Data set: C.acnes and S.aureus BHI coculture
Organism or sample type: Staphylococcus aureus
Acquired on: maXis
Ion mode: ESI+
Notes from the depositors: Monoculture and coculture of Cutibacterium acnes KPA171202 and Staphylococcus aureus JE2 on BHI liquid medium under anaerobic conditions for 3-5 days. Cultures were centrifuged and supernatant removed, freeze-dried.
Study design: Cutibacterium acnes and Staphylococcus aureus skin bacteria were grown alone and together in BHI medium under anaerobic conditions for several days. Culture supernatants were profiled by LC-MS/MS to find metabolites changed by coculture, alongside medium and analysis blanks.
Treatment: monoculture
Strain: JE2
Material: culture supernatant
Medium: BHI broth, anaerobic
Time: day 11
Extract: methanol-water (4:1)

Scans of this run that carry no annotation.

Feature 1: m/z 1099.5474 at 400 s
1020.4449 <7>,
739.2607 <6>,
638.3381 <7>,
595.3315 <43>,
594.3232 <100>,
506.2307 <8>,
440.2486 <8>,
366.2220 <8>,
365.2185 <81>,
359.1624 <32>,
358.1635 <7>,
344.1786 <10>,
340.1371 <9>,
338.2215 <8>,
337.2230 <26>,
315.1003 <7>,
252.1386 <10>,
245.1290 <7>,
244.1305 <8>,
230.1146 <32>,
183.1455 <8>,
138.0573 <7>

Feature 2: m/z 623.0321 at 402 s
623.0331 <85>,
559.0176 <5>,
558.0178 <33>,
541.0089 <12>,
540.0070 <100>,
477.9893 <41>,
475.9931 <23>,
457.9856 <7>,
455.9876 <21>,
415.9713 <13>,
413.9778 <14>,
395.9675 <4>,
393.9707 <22>,
373.9652 <4>,
353.9558 <5>,
351.9610 <9>,
331.9546 <12>,
329.9568 <5>,
290.9283 <4>,
289.9434 <7>,
287.9451 <4>,
269.9374 <4>

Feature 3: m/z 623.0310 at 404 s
623.0325 <92>,
559.0195 <4>,
558.0178 <31>,
541.0076 <14>,
540.0063 <100>,
478.9887 <5>,
477.9898 <41>,
475.9933 <25>,
457.9840 <8>,
455.9871 <21>,
415.9729 <15>,
413.9778 <16>,
393.9715 <26>,
373.9642 <4>,
353.9557 <4>,
351.9606 <9>,
331.9538 <12>,
329.9584 <5>,
291.9391 <4>,
289.9440 <6>,
287.9462 <4>,
269.9369 <4>

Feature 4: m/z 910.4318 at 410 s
910.4334 <100>,
798.3584 <4>,
797.3469 <6>,
649.3301 <6>,
536.2519 <3>,
526.2400 <4>,
449.2849 <3>,
407.2072 <3>,
399.2086 <3>,
378.1324 <4>,
361.1055 <3>,
360.1649 <3>,
329.1008 <3>,
323.0861 <3>,
304.1604 <3>,
299.1259 <3>,
281.0889 <3>,
272.1711 <3>,
230.1192 <3>,
229.1537 <4>,
215.1391 <4>,
119.9996 <2>

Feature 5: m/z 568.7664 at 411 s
497.2820 <12>,
496.2903 <8>,
496.2635 <10>,
428.1447 <11>,
397.2097 <41>,
369.2163 <11>,
330.1634 <9>,
312.1556 <32>,
284.1251 <99>,
266.1494 <17>,
247.0645 <13>,
245.0737 <9>,
215.1381 <12>,
214.1181 <16>,
202.1246 <10>,
201.1234 <66>,
187.1291 <10>,
186.1226 <100>,
169.0981 <13>,
155.0785 <10>,
141.0990 <14>,
127.0870 <14>

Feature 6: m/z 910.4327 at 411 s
910.4333 <100>,
907.4395 <4>,
889.9662 <3>,
799.3911 <3>,
797.3394 <7>,
793.3193 <3>,
757.0651 <4>,
649.3310 <4>,
533.1906 <3>,
532.2018 <3>,
501.2357 <3>,
465.1122 <3>,
409.2455 <3>,
405.2087 <6>,
383.2372 <7>,
339.1148 <5>,
338.2250 <3>,
266.0941 <3>,
258.1083 <4>,
244.1259 <4>,
229.1532 <12>,
217.1218 <5>

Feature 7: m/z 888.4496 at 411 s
885.3248 <7>,
784.3125 <8>,
414.2124 <7>,
399.2067 <8>,
384.2369 <12>,
383.2272 <100>,
365.2128 <7>,
360.1576 <7>,
359.1589 <43>,
344.1864 <10>,
339.1185 <9>,
331.1614 <9>,
314.1342 <8>,
309.1526 <8>,
286.1758 <15>,
275.1170 <7>,
244.1145 <8>,
230.1509 <19>,
229.1544 <76>,
217.1351 <9>,
155.0828 <19>,
147.0723 <8>

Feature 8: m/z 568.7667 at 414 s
496.2774 <23>,
430.2449 <5>,
429.2292 <8>,
398.2064 <10>,
397.2082 <33>,
369.2127 <17>,
331.1610 <5>,
330.1699 <9>,
313.1585 <5>,
312.1570 <29>,
301.1521 <7>,
299.1005 <6>,
285.1285 <8>,
284.1244 <59>,
266.1509 <11>,
214.1187 <17>,
201.1241 <27>,
187.1272 <18>,
186.1236 <100>,
169.0969 <13>,
141.1024 <9>,
127.0866 <10>

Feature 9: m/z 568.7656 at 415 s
496.2739 <11>,
468.2809 <7>,
429.2320 <9>,
428.1392 <7>,
398.2117 <11>,
397.2072 <28>,
369.2122 <15>,
330.1651 <9>,
312.1553 <23>,
285.1269 <8>,
284.1246 <60>,
266.1494 <20>,
256.1286 <9>,
229.1189 <6>,
215.1359 <7>,
214.1177 <9>,
201.1218 <25>,
187.1245 <7>,
186.1235 <100>,
169.0980 <14>,
155.0817 <6>,
141.1002 <8>

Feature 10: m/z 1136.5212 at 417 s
1136.5275 <72>,
1039.5596 <16>,
1038.5431 <19>,
925.4144 <10>,
924.4230 <36>,
923.4154 <100>,
839.4317 <11>,
827.4355 <15>,
826.4385 <24>,
825.4407 <39>,
710.3892 <10>,
709.3896 <25>,
692.3616 <10>,
673.3502 <18>,
625.3135 <14>,
610.3300 <22>,
497.2336 <13>,
496.2755 <26>,
397.2053 <42>,
369.2098 <12>,
284.1247 <18>,
214.1203 <12>

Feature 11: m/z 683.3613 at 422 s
662.7906 <4>,
622.0361 <8>,
583.3109 <3>,
551.2433 <3>,
428.2720 <4>,
369.2153 <4>,
357.1833 <3>,
356.1853 <4>,
355.1844 <12>,
327.1934 <5>,
308.0855 <3>,
284.1209 <3>,
258.1069 <4>,
244.1339 <3>,
231.1161 <18>,
230.1527 <6>,
230.1133 <100>,
229.1545 <5>,
213.0883 <3>,
204.1515 <3>,
186.1221 <3>,
185.1081 <4>

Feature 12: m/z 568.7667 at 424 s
497.2784 <7>,
496.2751 <14>,
468.2843 <8>,
429.2370 <8>,
428.1420 <6>,
398.2097 <11>,
397.2068 <41>,
370.2132 <6>,
369.2140 <27>,
330.1678 <10>,
312.1535 <34>,
285.1256 <10>,
284.1234 <72>,
266.1496 <15>,
214.1188 <23>,
201.1230 <34>,
187.1253 <13>,
186.1232 <100>,
169.0954 <14>,
155.0805 <12>,
141.1028 <10>,
127.0858 <7>

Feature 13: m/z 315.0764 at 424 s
313.0909 <5>,
271.1102 <5>,
270.1302 <4>,
255.0496 <5>,
249.7444 <5>,
231.1221 <8>,
215.0809 <5>,
200.0714 <4>,
192.1111 <5>,
183.0950 <7>,
177.0156 <4>,
175.0613 <5>,
171.0684 <4>,
156.1000 <4>,
153.9734 <5>,
153.0438 <14>,
152.0556 <100>,
135.0285 <6>,
124.0887 <5>,
110.0337 <6>,
97.0269 <23>

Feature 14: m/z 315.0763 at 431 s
300.0741 <3>,
284.0731 <3>,
255.1552 <4>,
251.1613 <3>,
231.1244 <4>,
203.0468 <3>,
199.0840 <3>,
198.0801 <3>,
195.0936 <4>,
191.0946 <3>,
188.1616 <3>,
182.1152 <2>,
174.0129 <3>,
172.9777 <3>,
154.0595 <3>,
153.0401 <18>,
152.0567 <100>,
152.0324 <3>,
147.0787 <3>,
135.0278 <12>,
121.0604 <3>,
110.0369 <5>

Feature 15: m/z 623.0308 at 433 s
623.0323 <96>,
558.0177 <35>,
541.0076 <13>,
540.0056 <100>,
478.9865 <5>,
477.9891 <39>,
475.9929 <28>,
457.9817 <7>,
455.9864 <21>,
415.9732 <14>,
413.9769 <18>,
395.9658 <5>,
393.9707 <22>,
353.9556 <5>,
351.9606 <7>,
333.9505 <4>,
331.9533 <9>,
329.9581 <4>,
291.9387 <4>,
289.9433 <6>,
287.9465 <5>,
269.9378 <5>

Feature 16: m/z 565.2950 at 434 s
496.2762 <19>,
468.2471 <10>,
428.1471 <7>,
397.2051 <41>,
369.2143 <12>,
339.2003 <9>,
330.1732 <9>,
312.1537 <30>,
298.1419 <7>,
284.1255 <56>,
256.1330 <7>,
243.1292 <9>,
230.1126 <36>,
226.1193 <11>,
214.1156 <35>,
201.1228 <43>,
193.0981 <24>,
187.0674 <10>,
186.1226 <100>,
169.0927 <11>,
155.0801 <21>,
127.0867 <8>

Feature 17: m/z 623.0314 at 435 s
623.0303 <86>,
558.0163 <35>,
541.0088 <12>,
540.0054 <100>,
478.9886 <5>,
477.9900 <37>,
475.9930 <25>,
457.9803 <7>,
455.9872 <21>,
415.9727 <13>,
413.9764 <15>,
395.9671 <5>,
393.9692 <24>,
373.9649 <4>,
351.9597 <10>,
331.9539 <11>,
329.9584 <4>,
311.9485 <4>,
291.9368 <4>,
289.9417 <6>,
287.9467 <5>,
269.9349 <4>

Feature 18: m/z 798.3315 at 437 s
798.3270 <100>,
780.3192 <6>,
711.2894 <6>,
596.2396 <5>,
575.2113 <6>,
574.2062 <10>,
556.1961 <4>,
528.1940 <4>,
461.1924 <6>,
460.1861 <9>,
459.1817 <71>,
413.0991 <4>,
372.1521 <5>,
368.0919 <6>,
362.1338 <9>,
245.1175 <5>,
244.1301 <5>,
233.1674 <4>,
230.1052 <4>,
153.0591 <4>,
129.1051 <4>,
120.0790 <5>

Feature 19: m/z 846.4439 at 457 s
844.4395 <9>,
438.1984 <6>,
437.1930 <100>,
421.1265 <6>,
416.2185 <8>,
415.2148 <54>,
374.0979 <8>,
373.0701 <7>,
345.0802 <6>,
336.0818 <7>,
328.1119 <6>,
301.1077 <11>,
281.1379 <15>,
279.1220 <5>,
244.1289 <9>,
229.1495 <9>,
229.0523 <9>,
136.0852 <12>,
135.0761 <6>,
129.0524 <6>,
119.0819 <24>,
107.0865 <6>

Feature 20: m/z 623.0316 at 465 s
623.0320 <96>,
559.0190 <5>,
558.0167 <35>,
541.0082 <14>,
540.0056 <100>,
478.9901 <5>,
477.9885 <44>,
475.9937 <23>,
457.9843 <7>,
455.9874 <20>,
415.9723 <15>,
413.9767 <15>,
395.9678 <5>,
393.9705 <27>,
373.9653 <4>,
351.9612 <11>,
333.9489 <5>,
331.9538 <14>,
290.9280 <5>,
289.9422 <7>,
287.9472 <5>,
269.9369 <4>

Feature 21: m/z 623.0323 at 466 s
623.0316 <94>,
558.0168 <33>,
541.0094 <13>,
540.0061 <100>,
477.9891 <38>,
475.9946 <23>,
457.9808 <8>,
455.9859 <21>,
415.9730 <14>,
413.9769 <15>,
393.9710 <21>,
373.9623 <5>,
353.9573 <5>,
351.9604 <10>,
333.9482 <5>,
331.9533 <11>,
291.9380 <4>,
290.9276 <5>,
289.9432 <8>,
287.9488 <4>,
269.9351 <4>,
125.9912 <4>

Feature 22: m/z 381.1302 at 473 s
381.1315 <100>,
379.1917 <3>,
337.2308 <5>,
336.2276 <6>,
328.9899 <3>,
291.1698 <12>,
221.0468 <3>,
210.0893 <4>,
209.1088 <3>,
206.1111 <3>,
154.1173 <3>,
154.0599 <4>,
152.0499 <3>,
149.0525 <3>,
146.0553 <5>,
137.1268 <3>,
137.0672 <3>

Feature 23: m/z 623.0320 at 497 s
623.0322 <91>,
558.0167 <29>,
541.0093 <12>,
540.0062 <100>,
478.9865 <4>,
477.9886 <37>,
475.9928 <22>,
457.9834 <6>,
455.9883 <18>,
415.9721 <14>,
413.9774 <15>,
395.9682 <5>,
393.9701 <22>,
373.9646 <5>,
353.9560 <5>,
351.9605 <9>,
331.9526 <12>,
311.9471 <4>,
290.9285 <4>,
289.9431 <6>,
287.9469 <5>,
269.9379 <5>

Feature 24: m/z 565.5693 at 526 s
565.5718 <8>,
562.3362 <5>,
375.1603 <5>,
344.1855 <5>,
333.0776 <6>,
328.3454 <7>,
327.3364 <25>,
311.3201 <16>,
310.3100 <100>,
309.3250 <31>,
308.0931 <5>,
299.3050 <9>,
299.1392 <6>,
295.1270 <5>,
283.2426 <7>,
282.2794 <73>,
281.2951 <22>,
265.0711 <5>,
200.0877 <5>,
156.0780 <5>,
143.0802 <8>,
138.0597 <5>

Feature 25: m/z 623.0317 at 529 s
623.0323 <100>,
559.0199 <4>,
558.0176 <31>,
541.0085 <12>,
540.0059 <97>,
478.9917 <4>,
477.9890 <38>,
475.9941 <23>,
457.9831 <5>,
455.9868 <19>,
415.9738 <14>,
413.9769 <14>,
395.9648 <5>,
393.9702 <23>,
391.9724 <4>,
373.9695 <5>,
351.9613 <9>,
331.9539 <11>,
329.9588 <4>,
291.9378 <4>,
289.9436 <6>,
287.9465 <4>

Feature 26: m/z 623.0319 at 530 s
623.0318 <86>,
559.0171 <3>,
558.0178 <30>,
541.0098 <11>,
540.0059 <100>,
478.9871 <4>,
477.9901 <35>,
475.9926 <21>,
457.9825 <5>,
455.9880 <17>,
415.9736 <13>,
413.9771 <14>,
395.9675 <3>,
393.9700 <21>,
353.9569 <5>,
351.9604 <9>,
331.9538 <13>,
290.9284 <4>,
289.9438 <8>,
287.9481 <4>,
269.9357 <4>,
125.9899 <4>

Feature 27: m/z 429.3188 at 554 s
429.3160 <100>,
401.1949 <5>,
387.2038 <22>,
377.3032 <5>,
330.0238 <5>,
315.2649 <5>,
249.1754 <9>,
249.1543 <10>,
246.1582 <8>,
221.1652 <9>,
194.9605 <5>,
186.0756 <5>,
172.0124 <6>,
171.0149 <30>,
155.0153 <12>,
137.0696 <23>,
132.0987 <7>,
124.0350 <5>

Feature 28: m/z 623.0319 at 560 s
623.0325 <95>,
559.0236 <4>,
558.0173 <35>,
541.0088 <11>,
540.0070 <100>,
478.9901 <5>,
477.9897 <40>,
475.9940 <19>,
457.9830 <6>,
455.9873 <19>,
415.9737 <15>,
413.9773 <14>,
393.9704 <22>,
353.9553 <5>,
351.9619 <8>,
333.9507 <4>,
331.9542 <11>,
329.9582 <4>,
291.9407 <4>,
289.9425 <7>,
287.9468 <4>

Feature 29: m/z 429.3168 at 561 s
429.3201 <100>,
387.1919 <5>,
385.1809 <2>,
383.1524 <2>,
370.2438 <2>,
365.1716 <3>,
271.0769 <2>,
268.1227 <2>,
259.1507 <2>,
249.1608 <4>,
221.1606 <2>,
189.0182 <2>,
182.1264 <4>,
182.0090 <2>,
176.9527 <2>,
171.0139 <12>,
170.0544 <2>,
166.0329 <2>,
137.0710 <6>,
122.0627 <2>,
118.9947 <2>

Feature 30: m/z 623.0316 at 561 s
623.0311 <95>,
558.0167 <32>,
541.0079 <12>,
540.0054 <100>,
478.9888 <4>,
477.9896 <40>,
475.9941 <24>,
457.9833 <7>,
455.9865 <20>,
415.9721 <13>,
413.9776 <13>,
393.9703 <25>,
373.9631 <5>,
353.9557 <5>,
351.9602 <9>,
331.9529 <12>,
329.9561 <4>,
311.9478 <4>,
291.9385 <5>,
289.9416 <7>,
269.9369 <4>,
125.9908 <4>

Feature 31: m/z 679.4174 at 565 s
679.4193 <100>,
677.4072 <5>,
677.2968 <6>,
676.4183 <4>,
470.1814 <3>,
453.2060 <3>,
410.2096 <3>,
404.2591 <3>,
403.1917 <3>,
401.1719 <3>,
366.0558 <2>,
335.1231 <3>,
325.1846 <5>,
323.1947 <3>,
311.2489 <3>,
306.1758 <3>,
260.1688 <3>,
251.1243 <3>,
237.1178 <2>,
234.9930 <3>,
216.1428 <3>,
175.1453 <3>

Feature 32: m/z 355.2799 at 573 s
353.2260 <20>,
353.1628 <17>,
336.3282 <18>,
310.2120 <20>,
255.2172 <21>,
239.1209 <20>,
231.0251 <18>,
214.0959 <18>,
180.0419 <22>,
173.0771 <27>,
164.0487 <17>,
149.0653 <21>,
140.0439 <18>,
133.0703 <29>,
119.0518 <100>,
115.0582 <17>,
113.0457 <18>,
103.0579 <27>

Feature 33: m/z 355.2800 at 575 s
355.2817 <100>,
353.1890 <8>,
336.3103 <6>,
309.1299 <7>,
308.1353 <11>,
280.2305 <4>,
206.1607 <4>,
203.1355 <4>,
199.1082 <4>,
190.0567 <5>,
180.0400 <7>,
168.0934 <5>,
165.0893 <5>,
149.0646 <6>,
143.0897 <5>,
135.0439 <6>,
133.0691 <9>,
129.0556 <4>,
121.0435 <5>,
119.0515 <10>,
109.1025 <5>,
96.0175 <4>

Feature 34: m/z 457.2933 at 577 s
457.2911 <100>,
455.1208 <5>,
422.2281 <6>,
281.1138 <6>,
233.0751 <5>,
214.0686 <5>,
213.0677 <6>,
192.1344 <6>,
181.0796 <5>,
165.1310 <5>,
133.0637 <5>,
132.0993 <5>,
118.0873 <6>

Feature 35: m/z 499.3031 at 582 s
499.3061 <100>,
497.3324 <5>,
485.3047 <5>,
457.2234 <7>,
456.2268 <6>,
455.2068 <7>,
360.0925 <5>,
335.2586 <7>,
335.1826 <5>,
311.2971 <7>,
283.2010 <5>,
259.1030 <5>,
254.1431 <6>,
233.1621 <4>,
226.0640 <5>,
216.0864 <4>,
212.0310 <5>,
198.0790 <10>,
181.1231 <14>,
166.0927 <5>,
165.0848 <11>,
110.0728 <6>

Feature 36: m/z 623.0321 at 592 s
623.0323 <95>,
558.0160 <35>,
541.0093 <11>,
540.0056 <100>,
478.9921 <5>,
477.9894 <39>,
475.9929 <21>,
457.9834 <5>,
455.9863 <21>,
415.9731 <13>,
413.9768 <14>,
395.9678 <5>,
393.9698 <26>,
373.9638 <4>,
353.9557 <5>,
351.9606 <8>,
333.9473 <5>,
331.9531 <12>,
291.9388 <4>,
290.9262 <4>,
289.9429 <6>,
269.9366 <4>

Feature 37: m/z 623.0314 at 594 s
623.0316 <100>,
558.0162 <37>,
541.0070 <11>,
540.0061 <100>,
478.9924 <4>,
477.9894 <39>,
475.9924 <25>,
457.9818 <8>,
455.9865 <21>,
415.9729 <15>,
413.9778 <15>,
393.9704 <23>,
391.9739 <4>,
373.9637 <5>,
353.9547 <5>,
351.9607 <9>,
333.9491 <5>,
331.9533 <12>,
291.9387 <5>,
290.9274 <4>,
289.9438 <7>,
287.9478 <4>

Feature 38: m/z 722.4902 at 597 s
686.4342 <4>,
685.4361 <100>,
665.4649 <4>,
664.4631 <21>,
663.4553 <36>,
659.4171 <4>,
609.3926 <5>,
608.3894 <27>,
607.3912 <68>,
553.3382 <6>,
552.3301 <32>,
552.2752 <2>,
551.3279 <92>,
496.2683 <33>,
495.2655 <90>,
440.2057 <6>,
439.2040 <24>,
383.1420 <3>,
363.1700 <3>

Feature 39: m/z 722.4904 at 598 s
686.4326 <3>,
685.4368 <81>,
665.4622 <4>,
664.4550 <15>,
663.4550 <25>,
609.3992 <8>,
608.3962 <28>,
607.3907 <62>,
553.3386 <5>,
552.3315 <28>,
551.3296 <100>,
497.2701 <4>,
496.2681 <28>,
495.2669 <85>,
440.2099 <5>,
439.2039 <22>,
383.1402 <3>,
237.1122 <3>

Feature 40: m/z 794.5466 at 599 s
792.4261 <3>,
753.3393 <3>,
665.4468 <3>,
664.4567 <33>,
663.4543 <58>,
609.3981 <17>,
608.3946 <49>,
607.3892 <88>,
553.3369 <14>,
552.3310 <28>,
551.3275 <100>,
497.2804 <4>,
496.2690 <21>,
495.2639 <62>,
441.2078 <3>,
440.2093 <6>,
439.2031 <13>,
383.1361 <5>,
327.0775 <3>,
213.1716 <3>,
132.1007 <19>,
126.0826 <3>

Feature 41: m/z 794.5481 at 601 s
753.3397 <3>,
665.4603 <6>,
664.4590 <27>,
663.4546 <53>,
610.4052 <3>,
609.3940 <8>,
608.3951 <42>,
607.3921 <96>,
553.3303 <6>,
552.3289 <45>,
551.3273 <100>,
497.2761 <5>,
496.2711 <36>,
495.2661 <97>,
440.2143 <6>,
439.2066 <17>,
363.1765 <4>,
229.1539 <3>,
133.1055 <4>,
132.1021 <37>,
130.0877 <4>,
97.1034 <3>

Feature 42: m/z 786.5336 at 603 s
665.4644 <3>,
664.4611 <4>,
663.4503 <12>,
608.3972 <7>,
607.3904 <21>,
552.3409 <10>,
551.3240 <14>,
531.5225 <3>,
496.2621 <6>,
495.2648 <8>,
335.0650 <3>,
311.1570 <4>,
287.0106 <3>,
270.0037 <3>,
246.1195 <3>,
133.0849 <4>,
127.0841 <5>,
126.0692 <3>,
125.0827 <19>,
124.0864 <100>,
123.1205 <4>,
122.0970 <3>

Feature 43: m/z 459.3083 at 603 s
459.3054 <100>,
457.3502 <26>,
443.2625 <3>,
340.1810 <3>,
227.0234 <3>,
211.1032 <3>,
199.1888 <3>,
186.0932 <3>,
132.1015 <4>,
124.0373 <3>

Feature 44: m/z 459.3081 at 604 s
459.3080 <100>,
457.3476 <32>,
307.1650 <2>,
218.0603 <2>,
211.1497 <2>,
201.0270 <3>,
167.1149 <2>,
165.0533 <3>,
135.1115 <3>,
133.0486 <3>,
112.0415 <2>,
109.0668 <3>

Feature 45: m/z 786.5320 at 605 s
664.4653 <8>,
663.4437 <6>,
608.4027 <6>,
607.3926 <8>,
552.3430 <9>,
551.3340 <10>,
496.2790 <8>,
495.2628 <13>,
381.2807 <4>,
247.1328 <4>,
184.0729 <5>,
126.0618 <3>,
125.0812 <24>,
124.0871 <100>,
120.1003 <7>,
105.0734 <4>

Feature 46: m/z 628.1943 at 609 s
430.0842 <8>,
429.0901 <11>,
373.0803 <12>,
371.1044 <16>,
360.0252 <15>,
359.0293 <50>,
357.0612 <23>,
356.0691 <45>,
355.0705 <100>,
303.0204 <22>,
301.0576 <14>,
300.0622 <27>,
299.0610 <78>,
287.0065 <12>,
285.0110 <64>,
281.0504 <10>,
266.1351 <8>,
225.0425 <58>,
224.0672 <9>,
223.0614 <78>,
174.9693 <9>,
167.0569 <17>

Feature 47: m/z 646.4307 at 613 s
646.4267 <100>,
644.4149 <17>,
586.4048 <38>,
584.3981 <9>,
534.3018 <13>,
474.2849 <13>,
414.2607 <10>,
362.1544 <9>,
299.1671 <7>,
280.1543 <20>,
262.1453 <17>,
260.1261 <10>,
244.1714 <8>,
244.1341 <10>,
235.1424 <8>,
234.1526 <18>,
218.1559 <16>,
216.1387 <17>,
191.1413 <11>,
190.1584 <10>,
174.9703 <18>,
158.9788 <12>

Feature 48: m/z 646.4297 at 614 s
646.4266 <100>,
644.4156 <16>,
588.4226 <7>,
587.4059 <16>,
586.4091 <48>,
526.3862 <11>,
474.2779 <19>,
414.2515 <7>,
413.2546 <6>,
395.2590 <13>,
280.1533 <28>,
262.1404 <11>,
253.1440 <6>,
244.1464 <7>,
234.1518 <21>,
217.1292 <6>,
216.1368 <13>,
216.0952 <6>,
189.1185 <6>,
174.9714 <24>,
160.9940 <6>,
158.9813 <11>

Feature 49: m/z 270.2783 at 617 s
270.2795 <79>,
230.1373 <10>,
228.1198 <11>,
226.1585 <19>,
225.1586 <100>,
224.1254 <19>,
213.1155 <8>,
210.1091 <19>,
207.1478 <43>,
196.1335 <9>,
186.1884 <9>,
174.0676 <8>,
168.1011 <23>,
167.1138 <7>,
155.1188 <7>,
148.0849 <17>,
141.0887 <7>,
140.1075 <30>,
126.0922 <8>,
123.1068 <7>,
116.1045 <13>,
102.0900 <19>

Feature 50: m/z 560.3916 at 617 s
560.3926 <100>,
558.3901 <11>,
517.2867 <8>,
501.3658 <7>,
500.3705 <23>,
451.2323 <7>,
448.2675 <28>,
447.2457 <6>,
389.2468 <6>,
388.2495 <12>,
336.1526 <8>,
305.1700 <14>,
276.1238 <6>,
255.1456 <6>,
254.1396 <20>,
252.1248 <10>,
236.1300 <20>,
209.1161 <11>,
208.1324 <6>,
199.0956 <10>,
197.0735 <8>,
190.1210 <16>

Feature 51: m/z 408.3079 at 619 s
362.1628 <11>,
278.2146 <7>,
266.1706 <33>,
251.1788 <16>,
250.1798 <100>,
249.1689 <5>,
248.1622 <7>,
224.1309 <7>,
221.1771 <8>,
207.1631 <5>,
206.1510 <18>,
206.1144 <5>,
192.1407 <7>,
178.1215 <18>,
175.0394 <5>,
171.0129 <9>,
165.1066 <6>,
164.1029 <18>,
161.0993 <5>,
150.0907 <8>,
121.0658 <5>,
108.0456 <6>

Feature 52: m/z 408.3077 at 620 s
362.2035 <8>,
266.1724 <19>,
251.1801 <16>,
250.1774 <100>,
248.1684 <12>,
224.1298 <7>,
221.1765 <7>,
207.1522 <7>,
206.1512 <12>,
204.1428 <5>,
196.1346 <6>,
192.1374 <14>,
179.1236 <9>,
178.1192 <35>,
171.0140 <9>,
167.0669 <7>,
164.1058 <10>,
150.0891 <17>,
138.0854 <7>,
136.0717 <7>,
127.0656 <6>,
121.0650 <6>

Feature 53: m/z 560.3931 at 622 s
560.3912 <100>,
517.2807 <6>,
501.3674 <7>,
500.3669 <35>,
449.2669 <6>,
448.2661 <29>,
389.2624 <7>,
388.2450 <19>,
336.1459 <9>,
305.1695 <9>,
276.1196 <6>,
254.1344 <15>,
237.1157 <13>,
236.1289 <34>,
218.1147 <6>,
216.0994 <7>,
209.1196 <11>,
208.1344 <13>,
195.0688 <7>,
190.1220 <11>,
182.1265 <8>,
173.1259 <6>

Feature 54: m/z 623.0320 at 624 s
623.0322 <89>,
558.0159 <31>,
541.0093 <11>,
540.0060 <100>,
477.9888 <37>,
475.9941 <23>,
457.9850 <5>,
455.9896 <17>,
415.9726 <13>,
413.9770 <16>,
395.9642 <4>,
393.9713 <20>,
373.9625 <4>,
353.9550 <4>,
351.9593 <7>,
349.9637 <4>,
331.9548 <8>,
329.9590 <4>,
289.9410 <4>,
287.9482 <5>,
274.9335 <4>,
269.9370 <4>

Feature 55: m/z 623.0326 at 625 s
623.0319 <100>,
559.0183 <4>,
558.0173 <31>,
541.0086 <11>,
540.0062 <87>,
478.9897 <4>,
477.9898 <36>,
475.9943 <20>,
457.9846 <5>,
455.9873 <18>,
415.9731 <11>,
413.9754 <12>,
395.9694 <5>,
393.9707 <20>,
353.9549 <4>,
351.9608 <7>,
331.9530 <10>,
289.9438 <6>,
287.9478 <4>

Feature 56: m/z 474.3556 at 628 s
474.3528 <100>,
472.3699 <42>,
471.3609 <45>,
471.3205 <10>,
459.3475 <6>,
432.2053 <16>,
392.1297 <6>,
363.2343 <6>,
362.2292 <28>,
360.2071 <6>,
331.1135 <5>,
294.1754 <10>,
250.1062 <8>,
212.1132 <6>,
212.0367 <5>,
189.1257 <6>,
179.0916 <6>,
173.0829 <12>,
133.1056 <6>,
125.1007 <5>,
124.0899 <5>,
118.0840 <5>

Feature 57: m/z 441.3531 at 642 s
441.3525 <100>,
439.2675 <7>,
439.1953 <9>,
397.1503 <6>,
379.1256 <8>,
311.0902 <6>,
310.1194 <18>,
292.1070 <11>,
289.2228 <6>,
264.1127 <6>,
213.1030 <6>,
213.0629 <9>,
199.0972 <6>,
193.0781 <6>,
183.0398 <5>,
182.1554 <6>,
176.0377 <5>,
151.0835 <6>,
108.0748 <6>,
99.0915 <5>

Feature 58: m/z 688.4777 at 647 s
688.4784 <100>,
686.4368 <12>,
685.5371 <5>,
685.4545 <12>,
629.4598 <6>,
628.4479 <21>,
576.3445 <6>,
516.3235 <18>,
433.2477 <7>,
395.2446 <6>,
357.1443 <6>,
353.1053 <5>,
308.1565 <20>,
290.1395 <8>,
288.1307 <5>,
280.1530 <5>,
272.1566 <5>,
262.1404 <7>,
234.1470 <6>,
213.0734 <13>,
185.1473 <7>,
166.0994 <5>

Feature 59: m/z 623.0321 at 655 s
623.0300 <100>,
559.0203 <4>,
558.0164 <35>,
541.0073 <15>,
540.0065 <96>,
478.9853 <4>,
477.9886 <41>,
475.9955 <21>,
457.9818 <4>,
455.9880 <16>,
415.9714 <16>,
413.9745 <12>,
395.9649 <4>,
393.9699 <20>,
373.9663 <4>,
353.9573 <6>,
351.9614 <9>,
331.9532 <9>,
329.9592 <5>,
289.9450 <8>,
287.9448 <4>,
125.9923 <5>

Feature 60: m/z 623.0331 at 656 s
623.0325 <100>,
559.0218 <5>,
558.0161 <29>,
541.0087 <11>,
540.0060 <99>,
478.9908 <6>,
477.9885 <41>,
475.9932 <22>,
457.9852 <7>,
455.9858 <19>,
415.9741 <17>,
413.9759 <16>,
393.9711 <24>,
353.9560 <4>,
351.9580 <8>,
331.9536 <9>,
329.9561 <5>,
291.9397 <5>,
290.9263 <6>,
289.9442 <7>,
245.9372 <4>,
125.9923 <6>

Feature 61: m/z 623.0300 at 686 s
623.0330 <100>,
558.0145 <31>,
541.0136 <11>,
540.0063 <95>,
478.9875 <6>,
477.9902 <42>,
475.9933 <34>,
457.9838 <6>,
455.9908 <23>,
415.9727 <22>,
413.9734 <25>,
393.9725 <22>,
373.9608 <6>,
353.9537 <6>,
351.9620 <12>,
349.9645 <5>,
331.9536 <11>,
291.9383 <7>,
289.9426 <7>,
287.9467 <7>,
245.9358 <9>,
125.9903 <6>

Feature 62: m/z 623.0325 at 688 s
623.0324 <88>,
558.0152 <35>,
541.0075 <9>,
540.0056 <100>,
494.0017 <5>,
477.9886 <36>,
475.9942 <25>,
457.9798 <8>,
455.9887 <18>,
415.9720 <14>,
413.9854 <6>,
393.9733 <24>,
373.9684 <5>,
354.9523 <6>,
351.9604 <12>,
333.9514 <4>,
331.9496 <8>,
291.9388 <5>,
289.9397 <11>,
287.9466 <8>,
269.9409 <6>,
125.9906 <8>

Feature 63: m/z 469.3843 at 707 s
469.3841 <100>,
222.1176 <4>,
198.0865 <4>,
189.0105 <6>
